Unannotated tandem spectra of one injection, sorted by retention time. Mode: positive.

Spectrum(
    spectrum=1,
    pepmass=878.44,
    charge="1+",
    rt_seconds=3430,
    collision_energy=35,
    Mz=[664.26,741.90,763.71,765.44,779.68,814.80,818.08,832.13,833.60,841.70,842.45,843.55,850.60,857.81,858.97,859.92,860.64,861.60],
    relInt=[114,179,318,137,126,128,99,125,312,195,182,103,327,285,281,999,730,631]
)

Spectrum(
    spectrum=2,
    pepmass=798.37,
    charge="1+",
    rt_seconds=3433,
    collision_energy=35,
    Mz=[343.20,624.35,651.50,669.33,683.30,684.13,710.25,726.38,738.80,752.06,753.18,754.17,762.03,770.37,777.82,779.37,780.27,781.41],
    relInt=[39,38,37,999,64,89,38,47,74,50,59,100,120,266,93,196,480,115]
)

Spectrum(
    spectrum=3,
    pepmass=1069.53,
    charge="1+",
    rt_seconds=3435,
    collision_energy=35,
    Mz=[669.45,798.56,980.71,983.91,990.48,997.44,998.46,1007.21,1025.39,1026.03,1031.08,1032.87,1037.27,1041.03,1041.69,1050.72,1051.54,1052.32],
    relInt=[344,60,98,84,65,111,96,100,503,207,80,123,76,103,999,260,699,223]
)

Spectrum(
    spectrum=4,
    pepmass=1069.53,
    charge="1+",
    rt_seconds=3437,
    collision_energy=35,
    Mz=[669.34,933.24,954.63,964.40,980.54,997.49,998.53,1004.65,1008.47,1009.61,1024.92,1025.58,1032.88,1041.72,1048.79,1049.51,1050.33,1051.45],
    relInt=[329,94,107,74,121,218,178,116,105,82,141,595,169,999,87,75,75,978]
)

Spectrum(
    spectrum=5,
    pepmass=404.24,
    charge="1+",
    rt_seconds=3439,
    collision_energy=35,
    Mz=[309.87,318.12,332.97,348.77,357.94,359.06,360.05,361.23,362.82,367.96,369.04,376.14,383.85,385.38,386.17,387.19,387.94,389.05],
    relInt=[57,61,56,70,89,68,103,50,183,110,70,56,102,333,999,132,265,192]
)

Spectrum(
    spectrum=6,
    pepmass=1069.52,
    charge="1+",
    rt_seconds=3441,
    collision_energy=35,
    Mz=[669.35,897.48,933.03,940.60,954.87,964.86,980.61,997.63,998.57,1015.21,1025.63,1032.95,1033.90,1041.53,1048.91,1050.62,1051.55,1052.49],
    relInt=[364,70,114,65,110,74,146,167,84,81,714,145,90,999,110,318,566,271]
)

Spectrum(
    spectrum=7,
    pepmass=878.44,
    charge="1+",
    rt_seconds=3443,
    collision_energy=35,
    Mz=[741.70,748.37,761.40,763.73,764.74,765.44,831.88,833.64,834.81,841.65,842.37,843.31,850.40,858.00,858.75,859.81,860.49,861.42],
    relInt=[130,116,103,354,139,360,132,267,198,287,186,116,376,212,252,999,724,625]
)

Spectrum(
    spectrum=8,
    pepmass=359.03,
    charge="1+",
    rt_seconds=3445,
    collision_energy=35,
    Mz=[212.01,213.15,230.27,299.19,301.08,312.99,314.31,315.15,317.93,323.12,324.08,327.07,330.35,331.21,339.00,340.43,341.05,342.17],
    relInt=[57,62,77,57,60,75,78,121,84,104,76,80,65,104,179,414,999,82]
)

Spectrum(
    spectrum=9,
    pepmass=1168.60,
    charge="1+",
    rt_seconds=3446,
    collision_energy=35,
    Mz=[669.44,798.43,852.01,924.82,1025.72,1031.85,1034.62,1041.78,1069.50,1111.82,1123.70,1131.44,1132.43,1140.02,1140.72,1147.85,1149.28,1150.43],
    relInt=[248,74,56,75,56,53,51,85,546,70,115,104,63,158,999,77,96,350]
)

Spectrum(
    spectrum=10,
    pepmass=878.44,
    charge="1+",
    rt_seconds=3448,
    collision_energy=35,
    Mz=[438.25,551.14,741.76,764.11,765.30,779.48,817.50,818.93,832.00,833.37,841.56,842.44,850.36,855.63,858.01,859.52,860.30,861.42],
    relInt=[72,112,82,161,285,94,95,149,104,166,226,147,397,81,186,319,999,607]
)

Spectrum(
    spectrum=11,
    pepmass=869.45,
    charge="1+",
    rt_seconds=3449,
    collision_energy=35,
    Mz=[669.33,723.48,732.96,737.02,754.69,797.17,798.43,807.25,809.77,822.44,832.88,833.79,839.58,848.66,849.37,850.79,851.44,852.43],
    relInt=[404,137,104,76,155,79,999,92,140,133,173,89,316,82,116,507,274,84]
)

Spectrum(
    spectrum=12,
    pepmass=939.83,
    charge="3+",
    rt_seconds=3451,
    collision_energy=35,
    Mz=[584.68,632.89,669.42,761.53,824.81,825.77,893.09,895.13,897.54,903.36,919.14,921.10,922.17,1168.33,1236.59,1237.29,1285.99,1451.73],
    relInt=[244,181,244,194,399,311,189,346,264,353,268,999,860,179,304,261,176,224]
)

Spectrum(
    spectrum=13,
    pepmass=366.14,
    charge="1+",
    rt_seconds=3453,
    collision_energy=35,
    Mz=[138.08,167.98,186.15,203.99,319.07,320.03,321.13,322.01,323.17,325.12,330.09,337.07,338.19,345.90,347.24,348.04,349.18,366.14],
    relInt=[451,392,165,646,71,131,114,111,78,191,73,103,115,97,360,999,100,74]
)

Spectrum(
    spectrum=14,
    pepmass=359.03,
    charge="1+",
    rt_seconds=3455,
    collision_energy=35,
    Mz=[212.15,230.13,269.33,270.20,285.20,298.21,314.34,315.08,317.84,323.16,326.95,330.16,331.03,339.02,340.33,341.05,342.06,358.96],
    relInt=[48,91,46,49,61,49,71,153,135,99,67,43,110,56,276,999,169,85]
)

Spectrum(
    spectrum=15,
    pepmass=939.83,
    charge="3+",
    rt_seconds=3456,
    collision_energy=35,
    Mz=[669.47,803.06,824.98,892.77,893.61,903.16,918.71,921.14,921.89,1006.64,1026.63,1168.65,1169.57,1236.81,1281.67,1285.91,1451.85,1452.97],
    relInt=[336,245,374,202,217,439,339,999,210,296,202,271,226,455,255,218,249,202]
)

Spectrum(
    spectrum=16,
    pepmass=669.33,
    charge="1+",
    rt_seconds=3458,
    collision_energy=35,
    Mz=[327.21,343.22,466.30,553.64,554.82,571.42,597.42,609.43,610.43,624.19,624.89,633.11,635.12,641.29,649.11,650.24,651.14,652.39],
    relInt=[104,222,142,91,250,178,999,102,65,127,121,236,96,115,131,112,667,332]
)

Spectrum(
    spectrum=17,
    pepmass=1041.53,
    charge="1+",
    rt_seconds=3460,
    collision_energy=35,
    Mz=[665.51,669.47,673.41,695.40,935.71,954.74,979.35,980.54,997.50,998.43,1000.20,1004.91,1011.58,1021.69,1023.12,1023.92,1024.62,1026.40],
    relInt=[161,574,100,355,97,152,130,177,256,252,130,184,999,149,610,204,106,134]
)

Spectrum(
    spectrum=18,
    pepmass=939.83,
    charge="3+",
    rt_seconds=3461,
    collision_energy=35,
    Mz=[669.43,726.43,893.11,893.84,895.65,902.78,903.96,920.69,921.54,1168.81,1169.73,1170.94,1236.48,1237.60,1238.40,1335.81,1347.54,1452.99],
    relInt=[345,382,617,720,575,351,510,539,999,489,349,368,510,563,413,398,507,475]
)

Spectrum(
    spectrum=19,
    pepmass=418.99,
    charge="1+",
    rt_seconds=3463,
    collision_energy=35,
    Mz=[324.98,345.02,347.12,360.03,373.12,374.31,375.20,376.11,377.97,381.37,382.48,383.31,391.14,398.10,399.06,400.25,401.11,403.03],
    relInt=[77,87,76,52,79,62,92,63,100,68,159,226,66,83,113,591,999,92]
)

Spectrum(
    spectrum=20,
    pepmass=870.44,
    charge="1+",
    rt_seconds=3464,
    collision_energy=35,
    Mz=[598.18,669.29,670.51,723.50,755.96,798.45,799.49,823.24,824.94,826.34,833.75,834.38,839.52,840.54,850.06,851.03,852.15,853.22],
    relInt=[40,515,130,153,65,999,283,38,37,84,115,36,161,137,55,62,460,40]
)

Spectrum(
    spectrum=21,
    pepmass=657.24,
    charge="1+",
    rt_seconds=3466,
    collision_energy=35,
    Mz=[204.06,274.00,291.98,366.14,520.96,543.03,576.90,593.30,611.30,612.36,613.35,620.01,621.10,628.55,637.17,638.32,639.22,640.12],
    relInt=[213,166,153,999,77,113,55,62,99,123,148,67,224,92,124,304,707,78]
)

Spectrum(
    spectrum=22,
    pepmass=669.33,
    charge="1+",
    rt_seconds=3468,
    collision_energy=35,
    Mz=[327.10,343.29,368.40,466.17,467.43,485.52,554.37,571.34,597.34,624.44,625.36,633.10,639.44,641.21,649.16,650.53,651.41,652.41],
    relInt=[114,288,197,270,101,273,137,153,999,112,113,160,105,127,88,589,554,285]
)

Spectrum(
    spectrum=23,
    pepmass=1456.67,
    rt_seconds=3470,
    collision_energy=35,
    Mz=[1223.24,1273.54,1310.31,1333.47,1394.38,1397.92,1403.91,1415.11,1417.87,1420.70,1423.32,1425.55,1426.64,1427.35,1435.59,1437.94,1438.83,1439.78],
    relInt=[398,295,286,319,253,440,570,825,522,999,340,785,643,257,380,475,627,725]
)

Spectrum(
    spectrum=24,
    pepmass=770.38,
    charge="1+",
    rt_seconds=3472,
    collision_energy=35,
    Mz=[655.87,669.47,673.75,684.99,705.72,709.85,712.54,724.40,726.41,733.49,734.23,735.21,740.45,741.82,749.74,751.21,752.24,753.43],
    relInt=[26,999,21,16,16,24,17,22,23,33,49,17,21,20,20,83,204,42]
)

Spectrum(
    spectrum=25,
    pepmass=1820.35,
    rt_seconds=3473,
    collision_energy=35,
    Mz=[843.75,970.84,1015.43,1300.78,1353.09,1433.04,1464.37,1491.35,1495.72,1574.45,1600.63,1621.65,1674.08,1704.80,1709.57,1712.84,1782.06,1802.15],
    relInt=[562,999,625,699,734,647,472,594,457,383,507,438,758,721,566,462,635,581]
)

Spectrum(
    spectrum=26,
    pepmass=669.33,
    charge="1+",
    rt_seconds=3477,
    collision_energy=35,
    Mz=[327.16,343.22,368.36,396.24,466.25,467.24,485.35,554.41,571.39,597.48,624.30,633.41,635.46,639.26,641.48,650.43,651.35,652.42],
    relInt=[122,297,389,102,226,282,425,113,167,999,100,112,120,113,106,767,716,355]
)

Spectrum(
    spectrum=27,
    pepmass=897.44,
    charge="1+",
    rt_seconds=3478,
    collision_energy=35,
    Mz=[571.58,668.96,669.61,780.83,783.31,789.00,798.40,835.28,837.66,853.52,859.78,861.15,869.51,877.06,878.55,879.49,880.33,883.17],
    relInt=[36,101,300,34,25,24,999,35,26,41,32,61,347,50,162,217,26,25]
)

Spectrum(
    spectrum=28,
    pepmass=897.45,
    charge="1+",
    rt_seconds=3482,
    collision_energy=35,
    Mz=[669.36,767.77,797.70,798.40,810.73,823.50,837.15,848.36,851.80,853.34,860.55,861.24,868.93,869.53,876.95,878.39,879.42,880.42],
    relInt=[410,38,123,999,40,33,38,34,51,60,40,78,41,333,39,218,322,68]
)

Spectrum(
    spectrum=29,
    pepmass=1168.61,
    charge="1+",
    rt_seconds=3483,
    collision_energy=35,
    Mz=[669.38,798.52,1004.96,1025.60,1041.71,1069.47,1123.73,1124.86,1131.84,1140.02,1140.69,1146.37,1148.08,1149.30,1149.94,1150.54,1151.31,1152.01],
    relInt=[150,45,35,61,50,366,58,36,64,63,999,45,40,40,76,127,33,36]
)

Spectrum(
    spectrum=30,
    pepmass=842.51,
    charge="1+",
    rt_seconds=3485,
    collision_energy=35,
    Mz=[357.03,387.35,438.18,456.07,555.35,569.32,607.38,625.31,780.35,796.14,798.15,805.55,806.38,807.49,822.89,823.77,824.52,825.53],
    relInt=[103,999,93,223,212,108,155,99,106,127,215,114,299,108,101,530,897,496]
)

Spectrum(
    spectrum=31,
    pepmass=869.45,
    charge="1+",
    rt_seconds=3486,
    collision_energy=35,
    Mz=[669.48,693.39,723.09,781.43,798.38,807.41,822.99,825.11,825.75,832.33,833.25,839.56,840.82,849.36,850.45,851.33,852.38,853.53],
    relInt=[440,81,209,56,999,64,77,59,73,76,205,355,60,69,670,794,202,60]
)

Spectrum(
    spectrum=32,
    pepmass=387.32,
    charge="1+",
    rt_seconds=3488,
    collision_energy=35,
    Mz=[115.08,157.03,341.46,351.26,369.20,370.23],
    relInt=[44,21,11,122,999,32]
)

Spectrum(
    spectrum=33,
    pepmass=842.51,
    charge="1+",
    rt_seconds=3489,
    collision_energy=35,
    Mz=[339.24,357.12,387.36,438.02,456.27,485.48,502.38,555.15,569.22,607.41,623.23,796.32,798.38,806.21,807.36,823.50,824.45,825.47],
    relInt=[78,153,999,185,177,84,82,278,82,88,221,118,145,135,111,470,816,461]
)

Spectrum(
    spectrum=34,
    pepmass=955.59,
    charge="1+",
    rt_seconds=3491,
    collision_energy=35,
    Mz=[387.35,399.08,456.27,569.27,583.42,668.26,839.69,875.92,895.59,911.19,912.12,918.64,919.52,920.40,927.70,936.87,937.62,938.72],
    relInt=[857,99,116,150,109,166,107,116,103,124,137,123,205,177,103,459,999,427]
)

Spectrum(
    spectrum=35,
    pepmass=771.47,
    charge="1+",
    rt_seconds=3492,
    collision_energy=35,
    Mz=[387.41,484.21,597.40,667.46,669.38,670.54,682.76,708.86,724.54,725.55,726.63,727.51,735.05,736.10,743.62,752.62,753.44,754.48],
    relInt=[518,148,61,63,999,603,74,93,59,129,64,114,172,60,94,532,839,318]
)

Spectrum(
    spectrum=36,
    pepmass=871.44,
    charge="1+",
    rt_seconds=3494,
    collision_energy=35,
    Mz=[619.31,626.41,637.46,670.41,724.54,725.40,796.69,798.76,799.46,815.41,824.79,825.78,826.55,827.43,835.53,852.44,853.45,854.43],
    relInt=[68,126,68,138,80,173,67,72,237,160,87,129,107,200,120,533,999,179]
)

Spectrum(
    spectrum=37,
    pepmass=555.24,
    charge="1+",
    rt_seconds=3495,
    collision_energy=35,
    Mz=[211.06,367.09,381.30,395.20,409.27,423.29,437.23,509.43,510.28,511.31,518.85,519.56,526.59,527.45,535.79,536.42,537.32,538.33],
    relInt=[184,545,323,93,222,130,999,103,122,97,141,89,97,87,153,466,738,123]
)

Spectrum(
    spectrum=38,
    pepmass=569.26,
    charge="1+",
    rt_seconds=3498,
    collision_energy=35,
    Mz=[381.37,395.13,409.38,423.13,485.22,509.47,523.35,524.22,525.30,526.40,532.58,533.35,534.40,541.25,549.13,550.51,551.34,552.22],
    relInt=[497,529,270,634,98,105,95,98,177,164,159,185,120,173,109,953,999,309]
)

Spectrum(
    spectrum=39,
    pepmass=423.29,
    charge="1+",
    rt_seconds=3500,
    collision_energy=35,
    Mz=[240.23,310.80,351.29,363.11,369.22,370.29,377.15,378.38,379.13,381.29,387.25,388.24,395.24,396.20,403.19,404.65,405.36,406.29],
    relInt=[999,32,37,40,87,40,56,36,30,33,164,68,100,32,39,217,255,67]
)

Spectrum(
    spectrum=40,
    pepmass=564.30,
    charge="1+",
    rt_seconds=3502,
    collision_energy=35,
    Mz=[366.28,377.69,397.21,419.42,508.24,518.32,519.24,520.25,521.18,522.39,526.99,528.35,529.14,535.57,536.43,545.32,546.38,547.22],
    relInt=[82,51,69,50,55,107,70,115,55,69,79,263,229,74,81,182,999,370]
)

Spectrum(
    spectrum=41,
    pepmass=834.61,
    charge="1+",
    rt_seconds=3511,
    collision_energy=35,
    Mz=[657.54,663.01,664.43,702.55,707.47,715.77,725.25,754.89,759.31,772.22,773.60,788.37,789.30,790.43,806.59,815.69,816.41,817.20],
    relInt=[100,79,245,177,160,97,80,76,192,110,82,139,129,378,163,349,999,403]
)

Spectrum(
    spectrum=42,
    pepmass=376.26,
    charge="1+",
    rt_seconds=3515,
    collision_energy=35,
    Mz=[126.21,209.27,210.26,218.31,219.29,275.29,292.52,293.40,302.24,303.22,343.27,358.21],
    relInt=[14,319,54,18,51,120,218,805,999,17,12,199]
)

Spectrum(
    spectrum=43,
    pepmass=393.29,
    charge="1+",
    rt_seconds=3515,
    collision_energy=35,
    Mz=[376.35],
    relInt=[999]
)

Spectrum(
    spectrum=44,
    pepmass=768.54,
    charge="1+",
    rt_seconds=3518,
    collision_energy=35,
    Mz=[376.44,492.59,562.38,570.03,580.36,685.58,708.53,709.64,711.26,721.07,724.62,730.78,732.20,733.07,740.23,749.47,750.42,751.39],
    relInt=[254,131,174,170,118,111,138,134,194,118,191,198,161,207,197,670,999,760]
)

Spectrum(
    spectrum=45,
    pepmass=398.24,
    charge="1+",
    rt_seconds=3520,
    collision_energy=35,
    Mz=[153.11,171.06,227.06,228.22,245.12,305.18,315.21,341.16,342.15,351.25,357.28,368.52,370.23,379.29,380.26,381.22,382.45,383.26],
    relInt=[123,227,540,106,643,157,180,108,126,159,367,116,99,999,928,138,301,175]
)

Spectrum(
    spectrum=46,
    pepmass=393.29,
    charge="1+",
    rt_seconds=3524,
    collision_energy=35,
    Mz=[376.24],
    relInt=[999]
)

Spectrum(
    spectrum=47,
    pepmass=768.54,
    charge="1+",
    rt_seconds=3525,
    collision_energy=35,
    Mz=[454.41,494.24,531.59,606.19,634.81,662.88,665.70,680.83,706.48,710.07,712.43,721.56,724.98,732.39,740.53,749.09,750.12,751.03],
    relInt=[126,182,154,138,122,159,206,124,127,147,178,438,197,359,280,259,999,744]
)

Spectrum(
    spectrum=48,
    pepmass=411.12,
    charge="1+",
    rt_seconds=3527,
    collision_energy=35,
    Mz=[120.94,291.06,303.10,317.14,327.26,337.85,355.04,363.38,369.37,375.38,382.19,383.06,384.10,391.07,392.26,393.18,394.14,395.28],
    relInt=[293,89,68,999,73,68,84,58,111,79,110,129,113,133,364,873,128,70]
)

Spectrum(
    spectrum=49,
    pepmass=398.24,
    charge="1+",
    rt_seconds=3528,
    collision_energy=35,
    Mz=[170.88,213.08,227.22,245.16,280.08,293.39,323.23,324.07,339.07,341.10,351.21,363.27,369.99,379.49,380.46,381.59,382.32,383.03],
    relInt=[157,257,222,327,143,103,136,113,101,135,111,145,366,999,451,263,162,427]
)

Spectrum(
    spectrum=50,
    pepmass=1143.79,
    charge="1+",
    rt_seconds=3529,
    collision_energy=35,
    Mz=[436.31,477.42,587.48,629.52,760.16,777.69,813.64,868.29,976.84,1007.54,1079.53,1093.82,1099.46,1106.68,1107.46,1121.29,1125.33,1125.97],
    relInt=[459,517,490,344,643,419,382,455,817,378,659,417,725,385,391,533,999,507]
)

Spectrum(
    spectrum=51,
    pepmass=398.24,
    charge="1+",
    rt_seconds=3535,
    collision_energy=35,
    Mz=[232.28,241.25,243.21,254.51,260.91,265.56,343.38,351.19,354.14,357.17,362.02,363.10,366.50,367.20,371.53,379.16,380.22,383.12],
    relInt=[83,219,100,185,84,122,107,263,92,215,100,94,136,123,85,999,480,274]
)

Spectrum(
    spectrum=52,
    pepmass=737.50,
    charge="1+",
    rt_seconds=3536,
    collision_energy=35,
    Mz=[331.23,389.33,429.33,445.38,447.52,487.35,505.43,506.21,545.24,546.32,563.54,603.55,621.49,661.71,679.63,680.64,719.30,737.58],
    relInt=[97,182,117,100,224,148,289,126,191,96,422,312,315,334,999,326,225,185]
)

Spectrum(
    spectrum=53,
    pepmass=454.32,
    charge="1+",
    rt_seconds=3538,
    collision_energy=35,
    Mz=[212.72,305.69,339.57,355.33,361.38,372.99,391.37,401.23,407.33,408.08,410.39,418.48,425.84,428.35,432.16,435.90,436.59,437.40],
    relInt=[48,56,49,479,44,308,69,999,43,43,42,85,112,62,48,500,198,138]
)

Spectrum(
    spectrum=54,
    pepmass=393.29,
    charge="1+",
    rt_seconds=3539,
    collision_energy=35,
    Mz=[308.25,309.29,364.43,374.24,375.29,376.37],
    relInt=[75,33,16,558,341,999]
)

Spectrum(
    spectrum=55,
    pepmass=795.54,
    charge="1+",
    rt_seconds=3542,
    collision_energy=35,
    Mz=[331.25,389.08,445.44,447.30,505.27,545.48,561.41,563.38,603.58,621.46,622.46,661.73,679.55,680.60,719.55,737.54,738.71,795.64],
    relInt=[196,117,107,303,402,181,170,468,215,434,169,142,547,209,285,999,320,369]
)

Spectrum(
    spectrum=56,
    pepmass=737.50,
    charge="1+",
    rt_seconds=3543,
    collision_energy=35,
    Mz=[273.21,313.42,387.20,396.45,446.60,447.41,463.38,487.33,505.37,563.61,603.03,621.46,661.64,679.60,680.66,691.85,693.25,719.32],
    relInt=[227,194,242,242,198,398,261,309,243,585,260,426,157,999,322,159,297,378]
)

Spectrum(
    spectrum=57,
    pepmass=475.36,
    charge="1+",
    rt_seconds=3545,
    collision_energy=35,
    Mz=[233.18,327.24,376.24,399.50,405.38,425.16,430.65,431.38,433.39,440.10,440.98,457.37,458.44,460.93],
    relInt=[11,23,999,11,12,12,12,12,16,11,18,67,37,18]
)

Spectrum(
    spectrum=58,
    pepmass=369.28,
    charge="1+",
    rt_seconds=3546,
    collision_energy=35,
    Mz=[183.54,200.90,211.79,215.08,227.15,247.09,249.87,269.33,280.99,287.24,295.45,299.32,324.10,328.04,346.03,350.23,351.39,352.31],
    relInt=[86,130,138,126,198,120,109,164,131,148,113,115,235,219,128,134,999,135]
)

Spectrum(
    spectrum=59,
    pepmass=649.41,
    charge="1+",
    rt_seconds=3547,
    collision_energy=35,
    Mz=[305.26,416.39,417.48,449.28,520.23,537.54,540.60,545.63,554.84,602.66,603.61,604.41,605.47,608.00,617.61,630.50,631.30,632.58],
    relInt=[92,94,64,75,139,70,76,85,61,186,999,315,119,61,81,92,302,192]
)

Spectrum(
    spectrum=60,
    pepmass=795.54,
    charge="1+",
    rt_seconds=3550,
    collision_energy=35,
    Mz=[331.11,389.22,447.22,503.48,545.44,546.39,561.54,563.46,564.43,603.39,621.55,661.57,678.69,679.53,719.37,737.59,738.59,795.73],
    relInt=[107,143,104,105,235,152,97,125,91,220,186,91,102,244,169,999,231,292]
)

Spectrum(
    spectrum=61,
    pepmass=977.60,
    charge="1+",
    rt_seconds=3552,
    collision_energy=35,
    Mz=[375.31,419.08,463.50,508.55,551.45,595.47,639.30,655.40,684.65,699.32,727.62,728.63,729.84,743.26,743.90,865.54,905.42,906.10],
    relInt=[404,149,198,120,999,220,176,289,126,195,496,129,120,264,262,197,480,269]
)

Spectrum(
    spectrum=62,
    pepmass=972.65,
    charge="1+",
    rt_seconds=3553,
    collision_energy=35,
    Mz=[353.27,625.63,686.62,755.60,762.37,831.93,862.17,869.08,884.98,913.23,954.74,955.50],
    relInt=[148,100,160,247,220,340,108,445,350,360,999,133]
)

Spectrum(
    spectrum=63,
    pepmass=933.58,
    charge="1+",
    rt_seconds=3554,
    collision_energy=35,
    Mz=[273.37,287.35,330.98,375.26,477.39,478.96,479.63,507.39,571.35,595.38,612.47,683.46,699.52,700.25,821.99,861.48,915.17,915.94],
    relInt=[133,234,242,383,126,175,418,151,204,999,342,583,249,139,194,122,286,111]
)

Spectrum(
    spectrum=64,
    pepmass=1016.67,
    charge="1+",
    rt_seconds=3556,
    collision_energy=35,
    Mz=[562.47,699.78,749.36,783.69,958.65,962.55],
    relInt=[172,463,230,599,999,383]
)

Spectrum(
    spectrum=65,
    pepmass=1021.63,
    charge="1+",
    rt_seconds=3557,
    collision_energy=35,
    Mz=[435.51,463.26,659.69,761.48,771.73,823.53,901.85,904.14,959.44,986.30,1003.16],
    relInt=[207,380,230,106,137,311,109,281,98,332,999]
)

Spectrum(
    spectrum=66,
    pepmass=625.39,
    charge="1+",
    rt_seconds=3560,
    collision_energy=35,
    Mz=[199.09,243.21,259.21,271.13,273.33,287.09,303.14,315.16,331.30,359.33,375.21,376.31,391.34,419.40,513.26,514.49,553.32,554.35],
    relInt=[120,119,120,326,101,377,139,154,153,104,749,95,539,137,999,212,310,144]
)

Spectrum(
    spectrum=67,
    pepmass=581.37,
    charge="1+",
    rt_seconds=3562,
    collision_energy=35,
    Mz=[182.97,199.06,215.08,243.17,257.15,259.96,271.23,272.12,273.22,287.17,303.22,315.14,331.23,347.05,375.19,469.32,470.41,509.36],
    relInt=[75,191,79,379,74,56,189,73,56,183,210,192,475,251,160,999,346,363]
)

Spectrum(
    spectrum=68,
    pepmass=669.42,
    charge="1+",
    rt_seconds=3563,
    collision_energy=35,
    Mz=[215.13,243.16,257.27,271.21,287.22,315.22,331.15,347.26,375.27,391.29,419.28,420.36,435.39,463.33,557.42,558.42,597.45,611.40],
    relInt=[87,132,155,193,250,109,445,117,167,233,999,112,338,315,593,178,323,89]
)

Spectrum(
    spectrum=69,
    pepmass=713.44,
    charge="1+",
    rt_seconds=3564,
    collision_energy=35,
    Mz=[271.20,287.02,315.20,331.43,359.26,375.30,391.41,419.29,435.20,463.27,464.60,479.21,507.39,601.27,602.34,641.44,642.46,695.06],
    relInt=[212,242,148,205,117,660,196,135,294,999,133,594,246,579,112,535,114,128]
)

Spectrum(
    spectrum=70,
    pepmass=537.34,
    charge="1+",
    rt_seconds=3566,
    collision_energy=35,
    Mz=[155.02,171.05,183.19,199.20,214.08,242.97,259.02,271.23,287.26,331.17,335.05,379.37,425.37,426.15,465.38,509.33,518.68,521.10],
    relInt=[57,45,67,129,54,76,60,84,418,137,50,56,999,35,70,41,68,72]
)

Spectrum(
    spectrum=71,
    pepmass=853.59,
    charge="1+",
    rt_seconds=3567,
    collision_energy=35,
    Mz=[389.19,447.52,487.16,505.46,545.49,563.38,564.37,603.23,621.53,661.66,679.26,719.45,737.25,738.48,795.70,796.66,835.69,853.70],
    relInt=[293,332,242,413,431,398,231,465,999,848,921,284,414,230,906,533,519,617]
)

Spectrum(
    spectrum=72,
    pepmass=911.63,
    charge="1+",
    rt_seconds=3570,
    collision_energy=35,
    Mz=[447.20,505.33,603.91,621.51,661.37,678.18,679.44,737.64,738.66,777.64,795.71,796.74,835.69,836.80,853.61,854.77,911.41,912.03],
    relInt=[436,466,287,457,255,165,329,412,247,260,326,292,277,422,999,393,225,490]
)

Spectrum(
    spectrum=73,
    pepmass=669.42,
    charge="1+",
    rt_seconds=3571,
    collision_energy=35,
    Mz=[199.14,243.10,257.27,271.25,287.19,303.38,331.28,347.18,375.27,391.27,419.31,420.36,435.17,463.20,557.38,597.38,598.47,650.84],
    relInt=[150,332,92,445,202,133,316,112,116,351,999,171,700,197,694,483,104,91]
)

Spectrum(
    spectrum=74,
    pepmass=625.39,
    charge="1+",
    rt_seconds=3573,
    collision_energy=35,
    Mz=[199.12,215.09,243.23,257.32,271.17,287.20,303.07,315.15,347.40,375.29,391.18,419.14,512.71,513.34,514.22,553.41,554.43,606.99],
    relInt=[169,134,128,157,237,624,151,117,187,606,384,143,122,999,105,390,121,125]
)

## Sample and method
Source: Homo sapiens
Mass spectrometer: Thermo LTQ XL
Preparation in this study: Sweat pooled, frozen, lyophilized; SDS-PAGE in 2 gels (175 ug peptides or 2 ug protein), slices excised, in-gel digested, reversed-phase nanoLC-MS/MS (Easy-Spray PepMap) on LTQ XL.
Study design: In-gel proteomic characterization of pooled exercise-induced sweat to deepen coverage of the sweat protein content. Pooled sweat was separated on two SDS-PAGE gels with different loading (peptide-based vs protein-based), and gel slices were analysed.
Fraction: gel slice 5
Material: sweat
Method: gel loaded with 175ug_Peptide
Treatment: exercise on treadmill
Study: The in-gel proteomic characterization of exercise-induced sweat - (part III)
